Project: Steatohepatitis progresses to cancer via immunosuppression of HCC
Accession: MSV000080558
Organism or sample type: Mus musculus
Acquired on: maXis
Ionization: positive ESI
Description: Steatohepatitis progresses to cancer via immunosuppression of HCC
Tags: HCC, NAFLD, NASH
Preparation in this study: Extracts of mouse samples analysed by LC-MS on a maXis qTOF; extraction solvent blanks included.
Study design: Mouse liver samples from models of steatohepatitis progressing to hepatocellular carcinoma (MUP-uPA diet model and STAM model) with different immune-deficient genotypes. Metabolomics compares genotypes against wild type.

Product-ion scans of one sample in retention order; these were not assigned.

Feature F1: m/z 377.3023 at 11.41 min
125.094[5.5]
137.129[3.7]
151.110[3.5]
165.074[4.7]
180.975[4.3]
188.119[4.5]
202.995[3.3]
203.179[4.5]
236.974[4.7]
278.016[6.2]
333.293[4.5]
341.284[3.7]
344.893[6.6]
375.091[2.9]
375.291[9.6]
377.305[100.0]

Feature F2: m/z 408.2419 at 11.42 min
95.084[13.5]
132.994[9.5]
140.980[7.5]
169.058[8.7]
176.029[11.9]
181.083[10.3]
181.162[10.3]
183.045[10.3]
189.011[9.5]
195.022[9.5]
195.072[10.7]
199.025[21.4]
203.021[11.9]
209.083[27.4]
215.051[12.3]
233.079[7.5]
251.123[11.5]
281.101[9.1]
281.162[9.5]
291.094[8.7]
307.269[9.9]
308.219[10.7]
322.835[9.9]
347.343[7.5]
363.241[7.5]
367.216[100.0]
368.212[15.1]
369.213[23.8]
384.744[13.1]
385.198[9.9]
385.235[16.7]
386.231[14.3]
391.345[11.1]
394.095[12.7]
395.759[10.3]
406.239[13.1]

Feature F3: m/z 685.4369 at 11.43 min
90.056[1.1]
99.079[1.9]
122.089[1.2]
197.138[1.1]
244.167[2.6]
279.231[1.5]
305.868[1.2]
313.132[1.1]
347.187[1.2]
361.236[1.2]
389.256[1.5]
400.273[1.1]
496.827[1.1]
512.321[1.9]
546.967[1.6]
558.463[1.8]
608.401[1.1]
637.510[1.3]
651.477[1.4]
664.460[1.1]
665.451[2.0]
670.504[1.3]
682.463[2.7]
682.721[1.6]
683.363[1.1]
683.483[4.1]
683.526[4.8]
685.438[100.0]

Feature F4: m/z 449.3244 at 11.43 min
95.084[7.2]
96.088[9.0]
121.104[7.2]
137.098[5.8]
151.074[7.5]
156.090[7.5]
162.074[6.7]
165.083[7.2]
175.111[8.7]
176.982[5.5]
177.163[6.1]
180.021[6.1]
181.093[9.3]
201.020[7.5]
223.098[7.0]
227.183[5.5]
234.981[9.6]
257.236[7.2]
273.183[7.5]
291.230[7.8]
322.165[6.4]
350.248[7.8]
363.334[6.7]
367.305[6.7]
368.213[6.1]
401.379[6.7]
406.210[7.0]
414.341[15.9]
429.373[26.4]
433.381[7.2]
440.812[8.4]
446.289[9.0]
447.298[14.8]
447.342[19.1]
447.378[61.2]
449.327[100.0]

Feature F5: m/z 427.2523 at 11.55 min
124.121[2.4]
137.134[2.5]
142.039[3.2]
164.991[2.8]
178.996[5.3]
179.999[5.9]
180.979[10.6]
194.996[14.9]
196.976[3.3]
197.010[12.6]
197.976[3.5]
198.993[11.8]
210.970[2.8]
210.992[6.5]
213.005[8.3]
214.005[7.5]
214.986[10.2]
229.003[6.9]
230.982[5.0]
231.016[4.2]
233.002[3.4]
247.166[2.8]
265.074[3.9]
277.082[3.3]
279.089[3.1]
281.070[4.4]
291.170[2.8]
295.092[5.0]
307.278[2.8]
346.077[3.1]
386.073[2.5]
391.677[2.8]
397.335[2.8]
409.334[3.5]
425.292[5.9]
427.251[100.0]

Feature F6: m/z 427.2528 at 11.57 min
121.101[3.1]
154.005[2.7]
177.127[2.8]
179.001[7.2]
180.979[5.0]
182.995[3.1]
194.996[6.0]
195.998[3.2]
196.982[8.2]
196.998[7.0]
197.976[3.7]
198.996[6.4]
210.989[3.5]
213.005[18.4]
214.985[12.0]
217.007[5.8]
219.031[3.7]
229.001[6.1]
234.992[4.1]
237.045[3.0]
247.009[4.9]
247.066[8.2]
265.076[6.7]
266.073[3.2]
279.089[3.4]
281.070[9.0]
283.068[6.0]
347.156[2.8]
369.160[4.0]
380.074[2.9]
385.087[2.8]
411.363[4.4]
425.205[4.3]
425.290[11.9]
425.358[6.8]
427.250[100.0]

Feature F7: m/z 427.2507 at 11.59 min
99.112[2.7]
123.114[3.3]
164.984[7.6]
165.985[3.0]
177.125[3.0]
178.999[8.4]
180.002[3.6]
180.979[5.6]
181.980[3.3]
184.069[3.4]
194.999[12.6]
196.975[7.2]
197.014[6.2]
198.978[3.1]
210.988[9.1]
211.990[5.5]
213.012[11.6]
214.985[7.4]
215.012[3.2]
219.110[3.8]
228.061[2.5]
229.008[4.8]
233.829[2.8]
247.064[3.0]
265.073[13.4]
270.188[2.8]
281.070[5.0]
347.146[2.6]
361.162[2.6]
387.248[3.0]
407.353[2.8]
411.343[2.6]
425.296[4.1]
425.330[3.6]
425.375[5.2]
427.252[100.0]

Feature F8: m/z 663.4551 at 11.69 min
81.067[4.6]
135.117[5.1]
181.111[4.2]
184.078[5.0]
191.037[4.0]
206.197[4.1]
219.036[4.0]
220.985[4.7]
225.011[4.2]
251.049[13.0]
262.241[4.0]
277.221[5.3]
307.108[5.0]
307.270[4.8]
317.241[5.1]
327.081[20.5]
345.280[4.6]
352.150[4.1]
383.143[52.1]
439.206[44.6]
440.209[15.7]
495.272[49.3]
496.273[18.7]
519.182[4.2]
551.329[66.6]
552.328[27.3]
607.393[45.3]
608.394[13.4]
609.899[4.2]
643.504[5.2]
643.562[5.2]
660.493[10.5]
660.548[4.2]
661.414[9.9]
661.469[13.8]
663.460[100.0]

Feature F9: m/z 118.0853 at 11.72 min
93.958[7.8]
115.960[6.5]
118.086[100.0]

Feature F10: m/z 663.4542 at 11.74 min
122.110[3.6]
149.125[5.1]
152.121[3.6]
169.101[5.0]
173.133[4.2]
251.050[12.3]
271.168[5.0]
274.147[4.5]
299.736[4.3]
307.112[3.8]
315.232[3.8]
317.257[4.7]
320.279[4.3]
327.076[8.6]
383.141[21.3]
384.147[4.9]
390.118[4.4]
439.201[33.8]
440.209[5.6]
453.325[4.3]
489.443[4.0]
495.267[65.0]
496.262[16.7]
497.274[4.3]
536.778[4.3]
551.331[51.6]
552.334[17.1]
607.394[42.1]
608.393[14.3]
645.452[6.6]
660.496[13.0]
660.544[5.2]
661.437[6.3]
661.498[13.0]
661.545[8.7]
663.456[100.0]

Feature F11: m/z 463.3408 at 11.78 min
75.026[9.8]
91.031[6.3]
135.117[7.1]
149.138[7.1]
157.103[6.8]
165.051[5.5]
181.028[6.3]
185.102[4.8]
225.054[5.3]
225.103[9.6]
229.177[5.3]
246.051[9.6]
249.119[5.0]
288.987[6.3]
307.259[7.3]
308.274[4.3]
313.153[6.3]
322.183[8.3]
326.064[7.1]
328.841[5.5]
337.251[5.3]
350.121[6.3]
371.188[5.5]
372.356[6.8]
391.004[5.3]
392.943[4.8]
395.743[6.3]
405.753[9.1]
406.218[4.3]
414.218[5.3]
415.139[4.5]
415.210[6.5]
421.235[4.3]
461.246[5.8]
461.406[10.1]
463.339[100.0]

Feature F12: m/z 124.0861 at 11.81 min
80.049[1.6]
83.060[1.7]
84.054[2.2]
115.963[1.2]
122.105[1.8]
124.086[100.0]

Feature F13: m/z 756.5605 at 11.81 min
81.026[1.6]
116.077[1.6]
117.095[1.5]
165.124[1.6]
175.137[1.8]
184.073[12.2]
186.071[1.9]
215.146[1.4]
302.219[1.6]
302.714[2.5]
340.243[1.5]
389.249[3.2]
447.299[5.4]
495.288[1.4]
502.328[2.1]
505.343[2.0]
522.599[1.5]
543.390[1.4]
563.381[2.2]
576.511[2.2]
582.458[2.1]
679.452[1.5]
703.561[3.8]
707.400[1.4]
747.027[1.7]
747.515[1.8]
753.384[1.8]
753.518[2.9]
753.559[2.8]
754.553[3.5]
755.039[9.2]
756.562[100.0]

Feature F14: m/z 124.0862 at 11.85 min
108.039[1.8]
124.087[100.0]

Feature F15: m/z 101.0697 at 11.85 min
100.072[16.4]
100.514[11.7]
101.069[100.0]

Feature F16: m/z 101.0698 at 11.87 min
76.932[4.0]
89.004[4.7]
98.004[5.5]
101.070[100.0]

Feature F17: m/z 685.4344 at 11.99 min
87.037[1.4]
117.093[1.2]
175.113[0.9]
184.073[5.9]
204.148[0.7]
215.143[0.7]
306.200[0.7]
314.900[0.7]
357.292[0.8]
361.277[0.8]
413.154[0.7]
420.916[0.7]
425.761[0.6]
534.454[0.9]
541.403[0.8]
573.570[0.7]
583.383[0.7]
585.486[1.3]
586.493[0.6]
648.499[0.7]
664.457[0.8]
666.445[0.7]
670.558[0.9]
677.968[0.7]
682.515[1.3]
682.972[0.7]
683.485[3.3]
683.521[4.1]
685.437[100.0]

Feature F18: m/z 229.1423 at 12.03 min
111.078[9.5]
142.996[11.4]
145.952[8.1]
150.062[8.1]
181.972[4.4]
186.948[7.0]
204.988[9.5]
229.144[100.0]

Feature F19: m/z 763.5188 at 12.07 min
101.070[100.0]
184.072[17.2]
759.560[4.8]
760.576[5.7]
761.558[6.6]
763.516[12.3]

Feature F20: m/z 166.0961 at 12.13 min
76.934[14.7]
83.057[10.5]
106.061[8.4]
120.081[8.4]
124.088[11.8]
125.067[18.5]
147.930[5.5]
148.086[12.2]
150.065[10.1]
166.098[100.0]

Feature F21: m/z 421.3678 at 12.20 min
99.117[7.0]
113.030[7.6]
122.107[11.5]
145.091[5.5]
149.095[7.9]
205.033[4.0]
209.084[5.2]
218.045[6.7]
233.057[7.9]
236.253[8.5]
257.217[7.0]
258.059[7.9]
270.095[6.7]
281.131[6.1]
320.088[7.3]
345.172[7.6]
371.212[6.1]
379.225[7.3]
387.364[7.0]
398.212[8.2]
400.257[6.4]
417.705[8.5]
419.155[4.0]
419.275[11.5]
419.361[7.9]
419.418[6.7]
421.367[100.0]

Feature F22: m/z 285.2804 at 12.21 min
83.088[15.7]
89.058[21.7]
99.078[13.6]
103.072[8.1]
104.077[15.1]
109.099[11.6]
113.093[15.1]
119.066[10.1]
132.991[16.2]
149.129[26.3]
157.119[7.1]
175.069[16.2]
178.071[10.6]
213.221[10.6]
215.888[9.6]
232.856[11.1]
233.901[13.6]
237.208[6.1]
239.230[8.1]
240.874[8.6]
242.861[5.6]
246.909[14.1]
251.918[11.1]
257.246[79.8]
258.247[29.3]
258.293[6.6]
261.891[19.7]
275.260[34.4]
279.895[16.2]
281.890[12.6]
285.282[100.0]

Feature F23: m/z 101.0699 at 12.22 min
100.073[17.4]
100.507[10.1]
101.071[100.0]

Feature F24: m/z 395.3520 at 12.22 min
81.070[7.2]
97.098[6.9]
114.953[5.2]
115.960[5.5]
135.006[6.9]
140.985[4.2]
147.117[6.2]
168.072[5.0]
175.111[4.7]
207.101[4.0]
220.146[4.7]
277.104[5.7]
282.167[4.2]
374.251[8.7]
393.226[12.2]
393.259[6.0]
395.356[100.0]

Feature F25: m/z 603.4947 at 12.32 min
95.081[18.9]
119.081[28.5]
123.118[19.3]
135.113[20.1]
137.130[25.7]
163.151[17.7]
175.154[18.1]
235.252[17.7]
277.214[38.2]
279.228[19.7]
297.221[20.5]
301.215[18.1]
305.247[30.1]
306.249[17.7]
307.260[69.5]
309.277[16.1]
389.340[24.9]
417.375[40.2]
419.389[33.7]
420.399[22.5]
443.356[18.5]
491.407[19.3]
492.414[17.7]
542.153[18.1]
542.484[16.5]
557.456[16.1]
567.478[15.7]
583.474[26.5]
584.470[17.7]
585.432[16.1]
585.486[82.7]
586.504[20.5]
587.502[35.4]
600.456[36.1]
601.481[100.0]
603.499[79.1]

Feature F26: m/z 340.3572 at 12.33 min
88.075[5.9]
97.100[5.7]
121.100[5.7]
123.108[6.8]
141.090[3.8]
145.123[6.4]
166.988[7.8]
180.998[5.7]
183.032[7.1]
184.989[4.5]
195.126[6.1]
197.232[8.5]
205.201[4.7]
221.156[6.6]
250.116[11.6]
269.271[5.7]
284.293[5.0]
291.238[7.8]
320.302[8.7]
338.150[3.8]
338.344[12.0]
340.359[100.0]

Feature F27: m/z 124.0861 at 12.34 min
109.005[2.1]
124.086[100.0]

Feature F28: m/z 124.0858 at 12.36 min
85.027[3.5]
124.086[100.0]

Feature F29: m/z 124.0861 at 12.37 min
85.026[1.7]
122.019[2.2]
122.068[2.0]
124.086[100.0]

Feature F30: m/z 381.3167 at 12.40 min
83.085[9.5]
111.114[7.3]
130.063[7.1]
130.074[6.8]
133.106[6.5]
139.110[6.2]
155.083[6.5]
173.095[28.0]
174.100[11.4]
180.089[7.3]
181.105[5.7]
187.117[7.3]
201.127[5.2]
202.093[7.3]
209.133[9.8]
235.244[5.4]
245.193[7.3]
245.223[6.5]
246.214[5.4]
247.097[8.2]
247.230[6.5]
249.111[5.7]
266.158[6.0]
279.210[5.4]
299.301[7.3]
315.238[6.5]
317.219[7.1]
320.975[7.3]
335.278[6.8]
338.334[5.4]
340.371[9.0]
364.316[6.8]
364.657[5.7]
379.170[6.0]
379.290[12.5]
381.314[100.0]

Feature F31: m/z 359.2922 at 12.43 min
105.072[7.8]
117.956[4.8]
137.091[5.2]
161.979[3.4]
163.149[3.6]
167.012[9.0]
205.190[4.4]
233.899[3.4]
266.254[4.4]
275.156[6.1]
301.145[10.3]
323.200[5.9]
340.223[4.4]
357.193[5.9]
357.273[5.7]
359.292[100.0]

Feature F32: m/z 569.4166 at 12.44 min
95.080[2.9]
109.100[3.6]
140.068[3.7]
161.130[3.5]
164.916[3.1]
165.055[4.7]
182.060[3.8]
191.103[8.2]
203.089[3.3]
204.890[3.8]
205.197[4.2]
262.157[9.0]
263.159[5.5]
264.271[8.8]
275.206[2.9]
290.183[8.8]
297.014[2.9]
298.272[3.1]
319.268[4.2]
341.163[4.3]
377.046[3.2]
416.255[3.2]
435.358[3.0]
440.674[3.8]
441.320[3.2]
487.416[2.9]
534.499[3.6]
547.327[3.2]
548.373[3.3]
552.481[3.6]
553.464[3.0]
554.523[3.2]
566.367[3.7]
567.417[18.1]
567.479[4.3]
569.417[100.0]

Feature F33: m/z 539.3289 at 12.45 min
81.028[5.3]
143.973[3.8]
161.132[4.7]
165.167[2.4]
166.124[2.6]
224.209[2.8]
253.278[2.5]
257.274[3.8]
264.267[5.8]
279.242[2.6]
282.258[2.5]
282.291[2.7]
328.200[3.7]
339.290[2.7]
376.096[3.5]
385.344[2.8]
437.781[3.2]
441.217[4.9]
483.589[3.5]
490.480[2.8]
497.109[2.6]
497.282[51.3]
498.280[23.6]
499.276[18.1]
500.266[6.0]
501.285[3.4]
501.360[3.3]
518.457[2.7]
519.345[2.9]
520.263[4.4]
522.429[2.9]
522.472[3.7]
522.500[4.9]
536.390[4.2]
536.506[3.3]
539.328[100.0]

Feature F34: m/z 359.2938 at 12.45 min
140.981[3.3]
142.999[4.2]
167.036[5.8]
199.033[4.2]
200.029[3.3]
217.077[5.3]
234.084[8.9]
244.745[5.8]
282.152[5.3]
309.116[5.0]
346.714[7.8]
359.293[100.0]

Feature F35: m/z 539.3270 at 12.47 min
81.030[2.5]
108.084[2.8]
116.072[2.8]
133.083[2.8]
175.135[2.7]
195.135[2.5]
236.236[3.1]
240.230[2.5]
253.277[2.5]
258.168[2.6]
264.274[2.6]
282.275[2.5]
283.281[3.7]
285.013[3.2]
292.219[3.7]
300.277[3.7]
383.758[3.9]
441.174[2.7]
441.223[15.4]
444.403[3.3]
486.771[2.6]
496.804[2.7]
497.277[38.0]
498.246[2.7]
498.289[11.3]
499.276[21.5]
499.798[3.2]
500.214[4.1]
500.279[3.6]
515.294[2.8]
525.482[4.1]
534.639[2.6]
536.474[2.7]
537.404[5.4]
537.485[2.6]
539.326[100.0]

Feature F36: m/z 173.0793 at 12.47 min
100.057[11.4]
113.069[14.0]
135.105[10.6]
157.129[13.1]
173.078[100.0]

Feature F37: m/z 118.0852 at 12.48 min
76.930[5.4]
101.057[4.3]
118.084[100.0]

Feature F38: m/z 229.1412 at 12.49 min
131.061[9.7]
160.980[5.5]
186.978[5.5]
189.115[4.7]
190.096[6.0]
197.036[8.9]
201.121[6.8]
209.114[6.3]
211.125[6.8]
229.141[100.0]

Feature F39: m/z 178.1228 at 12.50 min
119.044[6.3]
135.056[8.0]
136.090[15.9]
138.102[8.3]
155.932[6.0]
175.079[6.0]
178.124[100.0]

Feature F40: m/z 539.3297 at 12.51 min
115.035[5.5]
117.090[4.4]
135.092[5.3]
152.052[5.1]
176.066[5.1]
188.096[5.7]
215.144[6.4]
248.178[5.7]
253.034[4.6]
255.188[6.9]
282.278[22.6]
299.314[7.6]
351.179[4.4]
416.168[6.5]
428.394[5.8]
441.214[9.2]
442.216[11.0]
454.240[4.4]
468.314[5.5]
497.285[45.0]
498.275[19.1]
499.231[12.0]
499.286[7.8]
499.361[5.7]
500.271[4.8]
508.798[4.6]
510.594[4.9]
517.728[6.2]
522.490[8.1]
524.627[6.4]
536.392[5.7]
537.299[6.7]
537.341[23.9]
537.535[10.1]
537.720[5.7]
539.326[100.0]
